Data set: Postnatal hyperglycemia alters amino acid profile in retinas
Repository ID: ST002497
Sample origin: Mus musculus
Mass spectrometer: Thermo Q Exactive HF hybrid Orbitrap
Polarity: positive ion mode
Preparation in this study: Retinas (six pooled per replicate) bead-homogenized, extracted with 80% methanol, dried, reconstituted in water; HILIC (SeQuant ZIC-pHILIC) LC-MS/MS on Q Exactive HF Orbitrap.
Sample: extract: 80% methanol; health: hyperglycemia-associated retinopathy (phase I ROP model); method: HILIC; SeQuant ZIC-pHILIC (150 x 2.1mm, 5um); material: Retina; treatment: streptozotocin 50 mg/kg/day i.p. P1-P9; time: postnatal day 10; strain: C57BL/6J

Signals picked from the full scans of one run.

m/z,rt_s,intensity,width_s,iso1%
202.9214,1384,1.8e5,223,-
204.9129,1390,5.5e4,224,-
186.9118,1395,6.4e4,239,-
268.8931,1398,9.3e4,188,-
226.9042,1399,4.4e4,227,-
119.0399,1427,1.0e5,196,-
308.8856,1433,4.2e4,86,-
250.0507,1444,4.5e4,139,-
128.9265,1455,9.3e4,10,-
128.9798,1455,6.8e4,17,-
537.8741,1456,4.2e4,42,-
579.8653,1459,7.5e4,44,-
873.8037,1464,3.8e4,34,-
128.9806,1466,2.1e5,7,-
842.8035,1468,6.0e4,34,19
128.9794,1469,3.4e5,7,-
716.8298,1469,1.3e5,41,-
359.2398,1469,6.2e4,59,-
590.8564,1469,5.5e4,39,-
592.8287,1469,3.7e4,39,-
104.0087,1470,1.2e5,22,-
621.8565,1470,1.0e5,41,-
570.8470,1470,7.7e4,44,-
508.8465,1470,5.1e4,38,-
643.8384,1470,4.1e4,39,-
234.0767,1472,2.5e5,53,-
446.8458,1472,1.3e5,42,-
800.8124,1472,9.7e4,39,-
256.0584,1472,8.3e4,30,-
674.8387,1472,8.3e4,34,-
747.8301,1472,7.6e4,34,16
212.0324,1472,7.3e4,27,-
758.8213,1472,6.7e4,34,-
552.8102,1472,6.3e4,43,-
190.9535,1472,6.2e4,17,-
685.8293,1472,4.8e4,34,-
738.8120,1472,4.1e4,38,-
526.8829,1473,4.9e5,18,7
402.8819,1473,2.8e5,25,5
147.9979,1473,2.3e5,21,-
442.9004,1473,2.3e5,17,6
380.8740,1473,2.3e5,34,5
464.8825,1473,2.2e5,24,-
252.9278,1473,2.2e5,17,-
610.8655,1473,1.7e5,31,8
486.8644,1473,1.4e5,35,8
705.8388,1473,8.7e4,37,-
169.9797,1473,8.1e4,17,-
314.9021,1473,7.5e4,20,-
884.7946,1473,7.3e4,37,-
778.8302,1473,6.8e4,39,-
486.8385,1473,6.6e4,42,-
789.8213,1473,6.5e4,29,-
654.8293,1473,6.0e4,42,-
140.9713,1473,5.6e4,37,-
926.7857,1473,4.7e4,34,-
968.7772,1473,4.2e4,37,-
831.8127,1473,4.0e4,35,-
862.8125,1473,4.0e4,35,-
530.8285,1473,3.8e4,42,-
676.8114,1473,3.8e4,42,-
727.8208,1473,3.6e4,37,-
212.9354,1474,4.8e5,16,2
208.9382,1474,4.1e5,21,-
548.8650,1474,2.1e5,37,7
632.8475,1474,1.8e5,39,-
694.8478,1474,1.2e5,37,-
424.8639,1474,1.2e5,39,-
663.8477,1474,1.1e5,39,-
128.9795,1475,3.7e5,6,-
601.8473,1475,4.0e4,38,-
128.9801,1478,3.6e5,13,-
128.9273,1478,3.2e5,9,-
168.9065,1478,5.3e4,12,-
168.9860,1478,5.3e4,10,-
128.9792,1486,1.0e5,8,-
542.8572,1491,8.4e4,11,-
356.8554,1491,7.6e4,11,-
396.8482,1491,4.6e4,10,-
564.8391,1491,4.3e4,11,-
648.8216,1491,3.8e4,10,-
418.8559,1491,3.7e4,10,-
396.8741,1493,7.6e4,11,-
250.8914,1494,3.3e5,11,-
290.8838,1494,1.3e5,13,-
312.8916,1494,1.2e5,13,-
334.8735,1494,9.7e4,11,-
228.9095,1494,4.9e4,13,-
374.8921,1494,4.2e4,13,-
306.8578,1495,8.8e4,9,-
86.9092,1495,8.3e4,26,-
350.8477,1495,6.7e4,9,-
558.8313,1495,6.4e4,9,-
412.8481,1495,5.7e4,10,-
372.8296,1495,4.5e4,10,-
412.8221,1495,3.9e4,7,-
290.9097,1495,3.8e4,14,-
580.8132,1495,3.7e4,7,-
266.8653,1497,2.5e5,9,-
328.8656,1497,9.1e4,9,-
574.8053,1497,5.5e4,7,-
200.8937,1498,4.0e5,10,-
322.8317,1498,6.8e4,9,-
428.8221,1498,5.3e4,9,-
366.8216,1498,5.2e4,9,-
244.8834,1498,4.5e4,13,-
306.8836,1498,4.1e4,10,-
202.8917,1498,4.0e4,13,-
84.9118,1500,2.0e5,29,-
282.8392,1500,1.9e5,11,-
80.9544,1500,1.1e5,21,-
590.7792,1500,4.7e4,9,-
284.8372,1500,3.9e4,10,-
122.9457,1501,1.7e5,21,-
344.8397,1501,8.6e4,10,-
444.7960,1501,5.0e4,10,-
338.8056,1501,4.8e4,10,-
382.7954,1501,4.2e4,10,-
606.7531,1503,6.2e4,8,-
162.8992,1507,4.6e5,41,-
660.6826,1507,3.8e4,36,-
216.8674,1510,4.6e5,40,-
94.9466,1510,2.2e5,7,-
198.9224,1513,1.0e5,54,-
94.9468,1514,3.5e5,9,-
94.9131,1514,3.0e5,15,-
176.8316,1514,2.6e5,20,-
94.9138,1515,1.9e5,10,-
243.9802,1517,2.0e5,50,6
322.8574,1517,1.6e5,39,-
81.9884,1517,8.5e4,28,-
178.9153,1519,7.1e4,11,-
96.9449,1519,6.0e4,11,-
298.8129,1520,3.6e5,35,-
260.8571,1520,2.2e5,38,-
360.8132,1520,2.0e5,35,-
460.7696,1520,1.0e5,35,-
422.8136,1520,1.0e5,32,-
514.6998,1520,9.9e4,17,-
300.8110,1520,9.7e4,35,-
838.6134,1520,9.5e4,25,-
678.6545,1520,9.5e4,24,-
178.8292,1520,8.5e4,19,-
380.7834,1520,8.2e4,22,-
398.7693,1520,6.6e4,32,-
642.6963,1520,6.5e4,19,-
480.7395,1520,6.5e4,18,-
354.7793,1520,6.4e4,32,-
250.8429,1520,5.8e4,29,-
180.8774,1520,5.6e4,21,-
876.5693,1520,5.4e4,20,-
778.6107,1520,4.9e4,26,-
624.7248,1520,4.4e4,31,-
462.7676,1520,4.3e4,30,-
878.5675,1520,3.7e4,11,-
440.7857,1521,4.2e5,21,-
414.7432,1521,3.9e5,21,4
740.6552,1521,1.1e5,24,-
522.7704,1521,9.1e4,31,-
622.7266,1521,8.3e4,35,-
578.6981,1521,7.8e4,22,-
442.7834,1521,5.4e4,21,-
542.7397,1521,4.7e4,17,-
140.9174,1523,2.5e5,26,-
218.8655,1523,9.4e4,39,-
236.8374,1523,6.4e4,22,-
277.0943,1523,3.9e4,44,-
370.7533,1524,3.3e5,21,-
280.8272,1524,8.1e4,24,-
94.9137,1525,3.3e5,14,-
178.8308,1525,6.7e4,15,-
96.9113,1525,5.4e4,16,-
177.8783,1526,4.3e5,11,-
94.9139,1526,2.9e5,5,-
478.7416,1526,2.9e5,20,-
738.6569,1526,1.9e5,21,13
452.6988,1526,8.6e4,21,-
277.8344,1526,7.9e4,20,-
776.6131,1526,7.5e4,25,-
375.2138,1526,6.8e4,30,-
96.9341,1526,5.6e4,29,-
614.6562,1526,4.7e4,21,-
516.6978,1526,4.6e4,20,-
176.9174,1528,3.9e5,7,-
94.9466,1528,3.9e5,12,-
540.7421,1528,2.7e5,20,-
576.7003,1528,1.9e5,19,-
98.9262,1528,1.7e5,28,-
676.6565,1528,1.6e5,24,17
372.7514,1528,1.5e5,20,-
288.0063,1528,9.8e4,52,-
178.9166,1528,8.6e4,19,-
339.8347,1528,8.3e4,21,-
179.8763,1528,7.9e4,26,-
342.8276,1528,7.6e4,20,-
252.0491,1528,6.3e4,43,-
840.6115,1528,6.1e4,24,-
96.9454,1528,6.0e4,25,-
262.8552,1528,5.3e4,35,-
454.6969,1528,4.7e4,20,-
172.9193,1528,4.7e4,41,-
938.5684,1528,3.8e4,17,-
362.8113,1529,4.8e4,38,-
194.8765,1530,7.1e4,37,-
251.0537,1531,6.2e4,47,-
94.9130,1538,2.2e5,14,-
94.9462,1541,7.6e4,4,-
94.9134,1543,1.5e5,7,-
94.9130,1547,5.4e4,8,-
444.7961,1557,3.7e4,17,-
606.7533,1558,4.4e4,17,-
282.8394,1559,1.3e5,18,-
344.8398,1559,5.5e4,19,-
200.8938,1563,2.0e5,22,-
234.8692,1563,4.3e4,22,-
266.8655,1566,1.0e5,22,-
328.8659,1569,4.3e4,21,-
218.8954,1573,5.8e4,50,-
178.9029,1573,3.7e4,43,-
146.9256,1574,5.8e4,39,-
184.9199,1576,1.9e5,40,-
250.8915,1576,9.8e4,47,-
312.8918,1583,3.8e4,48,-
290.8840,1584,3.8e4,50,-
